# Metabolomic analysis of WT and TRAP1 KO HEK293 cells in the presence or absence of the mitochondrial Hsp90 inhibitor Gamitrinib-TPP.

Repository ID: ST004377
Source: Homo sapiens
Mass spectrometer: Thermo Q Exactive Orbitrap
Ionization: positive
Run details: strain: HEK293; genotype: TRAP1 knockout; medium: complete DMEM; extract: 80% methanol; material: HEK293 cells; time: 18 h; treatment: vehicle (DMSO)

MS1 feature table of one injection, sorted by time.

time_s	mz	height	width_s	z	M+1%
678	368.029	3.8e4	9	-	-
678	202.071	3.8e4	11	-	-
678	131.118	3.4e4	21	-	-
678	204.087	3.1e4	13	-	-
678	479.246	2.7e4	16	-	-
678	266.011	2.5e4	6	-	-
678	304.175	2.4e4	19	-	-
678	390.011	1.6e4	5	-	-
679	220.081	2.1e5	17	-	-
679	317.095	1.4e5	11	-	-
679	234.097	9.9e4	10	-	-
679	264.014	9.2e4	7	-	-
679	557.103	5.7e4	7	-	-
679	136.112	4.2e4	25	-	-
679	548.171	4.2e4	6	-	-
679	199.039	3.6e4	27	-	-
679	177.100	3.6e4	8	-	-
679	200.103	3.1e4	5	-	-
679	242.284	2.8e4	23	-	-
679	218.150	2.7e4	5	-	-
679	117.102	2.3e4	14	-	-
679	115.075	1.7e4	9	-	-
680	346.047	2.6e5	27	-	-
680	443.140	1.4e5	7	-	-
680	659.138	5.9e4	6	-	-
680	115.087	4.8e4	14	-	-
680	250.092	4.0e4	11	-	-
680	241.227	3.9e4	33	-	-
680	361.171	3.9e4	9	-	-
680	514.177	3.6e4	5	-	-
680	150.112	3.0e4	23	-	-
680	392.239	2.6e4	11	-	-
680	183.062	2.6e4	16	-	-
682	251.069	7.7e4	10	-	-
682	359.168	5.4e4	5	-	-
682	536.124	4.9e4	19	-	-
682	94.053	4.6e4	27	-	-
682	144.138	4.4e4	26	-	-
682	573.105	4.0e4	11	-	-
682	329.193	3.7e4	12	-	-
683	637.156	1.9e5	18	1	39
683	98.983	1.9e5	5	-	-
683	128.143	5.6e4	33	-	-
683	519.179	5.5e4	10	-	-
683	842.202	5.0e4	13	-	-
683	207.088	4.2e4	27	-	-
684	202.180	2.0e5	40	-	-
684	306.075	1.6e5	17	-	-
684	295.113	1.5e5	12	-	-
684	353.124	1.4e5	12	-	-
684	332.068	1.3e5	12	-	-
684	228.037	1.1e5	11	-	-
684	462.120	9.9e4	13	-	-
684	531.136	9.4e4	8	-	-
684	405.095	9.0e4	5	-	-
684	718.186	7.4e4	12	-	-
684	177.033	6.7e4	14	-	-
684	127.086	5.6e4	15	-	-
684	76.020	3.5e4	14	-	-
685	184.055	1.7e5	5	-	-
685	820.222	1.0e5	13	-	-
685	323.102	1.0e5	12	-	-
685	343.123	8.4e4	22	-	-
685	76.021	7.9e4	14	-	-
685	553.653	6.7e4	10	-	-
686	529.113	1.9e5	15	-	-
686	798.240	1.6e5	7	1	21
686	233.059	1.5e5	14	-	-
686	360.150	1.3e5	23	-	-
686	674.223	1.2e5	11	-	-
686	229.227	1.1e5	486	-	-
686	390.124	9.4e4	17	-	-
686	340.081	8.7e4	11	-	-
686	146.981	7.2e4	8	-	-
686	80.973	3.2e4	26	-	-
686	308.579	3.0e4	11	-	-
686	84.057	2.0e4	17	-	-
688	91.783	1.3e5	12	-	-
688	572.187	4.0e4	12	-	-
688	322.070	3.3e4	14	-	-
689	308.106	1.5e5	14	-	-
689	542.663	9.5e4	8	-	-
689	77.021	8.6e4	12	-	-
689	155.118	8.4e4	39	-	-
689	71.072	6.0e4	13	-	-
690	399.075	1.3e5	14	-	-
690	82.048	8.0e4	7	-	-
690	242.126	4.1e4	12	-	-
691	104.107	6.1e4	14	-	-
691	515.134	4.1e4	15	-	-
692	535.121	2.2e5	23	-	-
692	185.165	9.4e4	450	-	-
692	162.022	6.5e4	9	-	-
692	634.196	3.4e4	8	-	-
693	429.103	9.7e4	8	-	-
693	548.171	5.9e4	13	-	-
693	208.059	4.4e4	23	-	-
693	140.011	3.8e4	22	-	-
695	297.588	2.7e5	18	-	-
695	98.984	2.4e5	20	-	-
695	473.112	9.2e4	5	-	-
695	487.072	8.4e4	27	-	-
695	582.210	7.7e4	13	-	-
696	166.026	2.7e5	25	-	-
696	148.072	2.0e5	15	-	-
696	189.087	1.7e5	14	-	-
696	595.158	1.4e5	7	-	-
696	381.579	4.4e4	6	-	-
697	172.080	2.1e5	15	-	-
697	130.055	2.0e5	14	-	-
697	331.126	1.9e5	14	-	-
697	194.118	1.6e5	491	-	-
697	676.189	9.0e4	12	-	-
697	617.139	4.6e4	14	-	-
697	557.103	4.6e4	9	-	-
697	75.031	2.3e4	14	-	-
698	184.103	1.1e5	14	-	-
698	80.049	1.0e5	444	-	-
698	194.084	1.0e5	18	-	-
698	187.081	1.0e5	13	-	-
698	393.096	9.1e4	9	-	-
698	452.113	8.5e4	15	-	-
698	252.053	8.2e4	9	-	-
698	405.095	4.3e4	14	-	-
698	531.079	3.7e4	14	-	-
698	654.207	2.9e4	11	-	-
699	295.113	2.1e5	13	1	15
699	449.088	1.2e5	17	-	-
699	326.030	8.2e4	13	-	-
699	79.021	7.1e4	8	-	-
699	142.086	4.1e4	11	-	-
699	71.072	4.0e4	7	-	-
699	72.081	3.5e4	24	-	-
700	505.083	9.5e4	19	-	-
700	85.028	7.9e4	8	-	-
700	164.074	4.4e4	7	-	-
700	184.133	4.1e4	7	-	-
700	184.120	3.2e4	8	-	-
702	561.197	2.0e5	14	1	38
702	172.060	1.9e5	12	-	-
702	184.042	9.2e4	23	-	-
702	184.140	9.0e4	7	-	-
702	178.024	7.8e4	9	-	-
702	250.093	7.3e4	13	-	-
702	272.171	6.5e4	9	-	-
702	184.022	4.0e4	11	-	-
702	509.097	3.7e4	13	-	-
702	597.123	3.4e4	11	-	-
703	168.033	1.7e5	13	-	-
703	130.054	1.6e5	13	-	-
703	100.076	1.3e5	444	-	-
703	300.006	9.8e4	12	-	-
703	131.047	9.4e4	13	-	-
703	108.081	6.9e4	443	-	-
703	359.562	6.8e4	8	-	-
703	126.074	6.4e4	12	-	-
703	158.081	6.3e4	48	-	-
703	167.048	6.1e4	12	-	-
703	112.076	5.4e4	15	-	-
703	130.061	2.8e4	10	-	-
703	178.123	2.7e4	437	-	-
703	593.081	2.6e4	7	-	-
704	170.042	2.5e5	12	-	-
704	148.074	1.4e5	12	-	-
704	361.090	1.3e5	18	-	-
704	226.038	1.1e5	12	-	-
704	258.110	1.1e5	11	-	-
704	339.077	1.0e5	11	-	-
704	136.076	9.0e4	442	-	-
704	359.148	8.9e4	6	-	-
704	305.101	8.7e4	13	-	-
704	317.095	8.7e4	8	-	-
704	138.091	7.8e4	41	-	-
704	366.024	7.2e4	11	-	-
704	698.170	5.4e4	14	-	-
704	131.118	5.1e4	4	-	-
705	290.573	9.3e4	13	-	-
705	361.059	8.6e4	11	-	-
705	195.123	6.7e4	250	-	-
705	186.034	5.3e4	13	-	-
705	379.558	4.7e4	5	-	-
705	262.151	4.4e4	10	-	-
705	100.112	4.3e4	52	-	-
705	206.065	4.2e4	10	-	-
705	322.018	4.1e4	8	-	-
706	332.038	2.2e5	13	-	-
706	184.039	7.5e4	7	-	-
706	172.133	7.2e4	438	-	-
706	362.010	6.0e4	11	-	-
706	327.571	5.8e4	12	-	-
706	382.106	5.1e4	14	-	-
706	188.008	5.0e4	11	-	-
706	110.060	5.0e4	14	-	-
706	304.032	4.9e4	13	-	-
706	501.074	4.1e4	8	-	-
706	148.088	4.0e4	10	-	-
706	417.142	1.8e4	5	-	-
708	293.084	6.1e4	13	-	-
708	152.071	5.3e4	436	-	-
708	207.998	4.7e4	10	-	-
708	126.128	4.5e4	19	-	-
708	453.067	3.1e4	8	-	-
708	233.051	2.8e4	10	-	-
709	144.066	9.8e4	19	-	-
709	282.118	4.9e4	11	-	-
709	94.053	4.7e4	53	-	-
709	301.564	4.4e4	7	-	-
709	325.062	2.9e4	6	-	-
709	201.087	2.3e4	9	-	-
709	348.012	1.7e4	6	-	-
710	347.043	7.4e4	10	-	-
710	421.112	5.3e4	9	-	-
710	214.006	3.8e4	9	-	-
710	126.077	3.6e4	43	-	-
710	347.167	3.2e4	12	-	-
710	363.999	3.1e4	11	-	-
710	342.025	2.8e4	13	-	-
711	157.061	9.7e4	14	-	-
711	116.107	5.6e4	440	-	-
711	82.048	4.2e4	192	-	-
711	232.101	3.5e4	11	-	-
711	439.052	3.3e4	12	-	-
711	326.014	3.2e4	23	-	-
711	369.026	2.5e4	10	-	-
711	183.062	2.1e4	36	-	-
711	113.046	2.0e4	35	-	-
711	277.103	1.9e4	7	-	-
711	323.181	1.9e4	7	-	-
713	339.093	8.4e4	11	-	-
713	768.122	6.9e4	16	-	-
713	74.024	6.4e4	14	-	-
713	304.114	5.0e4	10	-	-
713	418.006	3.2e4	12	-	-
713	374.036	3.0e4	30	-	-
713	331.045	2.3e4	12	-	-
714	285.119	2.3e5	16	1	14
714	116.034	1.1e5	14	-	-
714	175.072	7.9e4	13	-	-
714	489.114	4.4e4	11	-	-
714	199.180	3.9e4	21	-	-
714	156.027	3.8e4	12	-	-
714	135.042	2.7e4	10	-	-
714	306.075	2.7e4	14	-	-
714	186.113	2.0e4	34	-	-
714	393.108	1.9e4	14	-	-
715	333.028	1.0e5	10	-	-
715	193.982	9.5e4	14	-	-
715	326.096	6.1e4	11	-	-
715	318.048	5.1e4	14	-	-
715	219.035	3.3e4	11	-	-
715	438.125	2.7e4	9	-	-
715	311.983	2.6e4	9	-	-
715	349.002	2.6e4	5	-	-
715	377.049	2.3e4	11	-	-
715	315.080	2.1e4	9	-	-
715	299.085	2.1e4	7	-	-
715	173.165	1.8e4	9	-	-
715	171.101	1.5e4	14	-	-
716	233.077	1.2e5	14	-	-
716	383.057	5.2e4	15	-	-
716	355.010	4.7e4	10	-	-
716	291.155	3.7e4	15	-	-
716	472.082	3.5e4	18	-	-
716	79.990	2.9e4	34	-	-
716	261.156	2.5e4	14	-	-
716	385.003	2.3e4	14	-	-
716	328.012	2.1e4	18	-	-
716	186.185	1.9e4	39	-	-
716	305.029	1.9e4	7	-	-
716	139.075	1.7e4	9	-	-
716	115.075	1.5e4	12	-	-
717	255.059	2.1e5	11	1	10
717	199.044	1.9e5	14	-	-
717	395.119	8.5e4	13	-	-
717	394.104	7.3e4	16	-	-
717	177.062	4.2e4	14	-	-
717	271.033	3.9e4	9	-	-
717	212.022	3.3e4	14	-	-
717	215.018	2.8e4	9	-	-
717	153.102	2.1e4	19	-	-
717	147.169	2.0e4	30	-	-
717	271.090	2.0e4	9	-	-
717	515.161	1.8e4	9	-	-
717	417.101	1.6e4	8	-	-
719	250.051	1.1e5	25	-	-
719	199.990	7.1e4	15	-	-
719	235.080	3.6e4	18	-	-
719	157.074	3.3e4	20	-	-
719	480.101	2.3e4	10	-	-
719	189.135	1.9e4	20	-	-
719	149.081	1.6e4	15	-	-
719	154.123	1.5e4	15	-	-
720	190.071	2.2e5	13	-	-
720	228.027	2.1e5	10	-	-
720	275.052	1.0e5	14	-	-
720	249.108	9.5e4	13	-	-
720	331.147	6.9e4	16	-	-
720	329.008	6.4e4	23	-	-
720	156.964	4.6e4	19	-	-
720	406.985	3.9e4	18	-	-
720	106.046	3.4e4	40	-	-
720	348.069	3.1e4	16	-	-
720	281.030	2.8e4	13	-	-
720	297.035	2.8e4	11	-	-
720	301.043	2.7e4	9	-	-
720	293.106	2.5e4	10	-	-
720	218.125	2.3e4	19	-	-
720	241.079	2.2e4	11	-	-
720	209.069	1.9e4	20	-	-
720	391.102	1.7e4	10	-	-
720	168.066	1.6e4	23	-	-
721	285.069	1.2e5	13	-	-
721	219.097	9.5e4	15	-	-
721	234.035	7.9e4	13	-	-
721	296.153	1.6e4	6	-	-
722	332.095	2.0e5	13	1	12
722	271.104	1.7e5	15	1	13
722	492.126	1.6e5	14	1	19
722	263.087	7.5e4	14	-	-
722	383.116	3.8e4	11	-	-
722	219.027	3.5e4	14	-	-
722	319.016	2.6e4	13	-	-
722	235.967	2.2e4	11	-	-
722	346.028	2.0e4	10	-	-
722	522.203	1.7e4	14	-	-
722	202.123	1.7e4	15	-	-
724	244.079	2.5e5	15	1	9
724	292.103	2.0e5	17	-	-
724	164.055	6.6e4	14	-	-
724	193.095	6.3e4	19	-	-
724	393.297	5.7e4	34	1	28
724	514.108	2.6e4	15	-	-
724	424.996	2.3e4	10	-	-
724	236.073	2.0e4	20	-	-
724	178.946	1.9e4	10	-	-
724	403.014	1.9e4	13	-	-
725	204.087	1.3e5	15	1	11
725	264.014	4.6e4	18	-	-
725	354.077	3.4e4	12	-	-
725	320.065	2.6e4	17	-	-
725	263.061	2.2e4	15	-	-
725	251.031	1.5e4	8	-	-
726	228.037	6.2e4	22	-	-
726	324.045	4.9e4	17	-	-
726	222.005	2.9e4	22	-	-
726	288.058	2.2e4	24	-	-
726	285.996	2.0e4	13	-	-
726	310.040	1.7e4	12	-	-
728	164.930	2.8e4	19	-	-
728	400.887	2.2e4	9	-	-
728	452.881	2.2e4	9	-	-
728	405.199	2.1e4	29	-	-
728	266.173	1.7e4	14	-	-
729	142.948	5.5e4	22	-	-
729	183.975	2.2e4	14	-	-
729	321.914	1.5e4	9	-	-
730	216.985	1.1e5	12	-	-
730	322.910	5.6e4	14	-	-
730	144.928	5.0e4	17	-	-
730	260.053	4.0e4	14	-	-
730	204.134	3.3e4	19	-	-
730	146.019	2.9e4	22	-	-
730	220.925	2.3e4	19	-	-
730	238.967	2.2e4	8	-	-
731	294.962	2.4e4	8	-	-
731	284.086	2.4e4	14	-	-
731	302.063	2.2e4	19	-	-
731	232.959	2.2e4	10	-	-
733	103.087	2.7e5	8	-	-
733	117.066	2.5e5	5	-	-
733	192.024	2.4e5	5	-	-
733	162.112	2.3e5	5	-	-
733	127.050	1.9e5	5	-	-
733	176.103	1.9e5	5	-	-
733	258.110	1.9e5	5	-	-
733	141.066	1.6e5	5	-	-
733	170.092	1.5e5	5	-	-
733	104.992	1.4e5	17	-	-
733	175.119	1.4e5	11	-	-
733	140.082	1.3e5	5	-	-
733	166.086	1.3e5	49	-	-
733	180.087	1.2e5	14	-	-
733	166.053	1.2e5	5	-	-
733	89.071	1.2e5	8	-	-
733	99.055	1.2e5	46	-	-
733	191.040	1.2e5	4	-	-
733	110.071	1.2e5	8	-	-
733	140.002	1.2e5	5	-	-
733	131.082	1.1e5	5	-	-
733	146.092	1.1e5	5	-	-
733	204.123	1.1e5	5	-	-
733	185.071	1.1e5	5	-	-
733	138.066	1.1e5	6	-	-
733	75.055	1.0e5	5	-	-
733	128.082	1.0e5	6	-	-
733	137.046	1.0e5	207	-	-
733	111.092	1.0e5	5	-	-
733	87.092	1.0e5	6	-	-
733	173.092	1.0e5	6	-	-
733	513.139	9.9e4	5	-	-
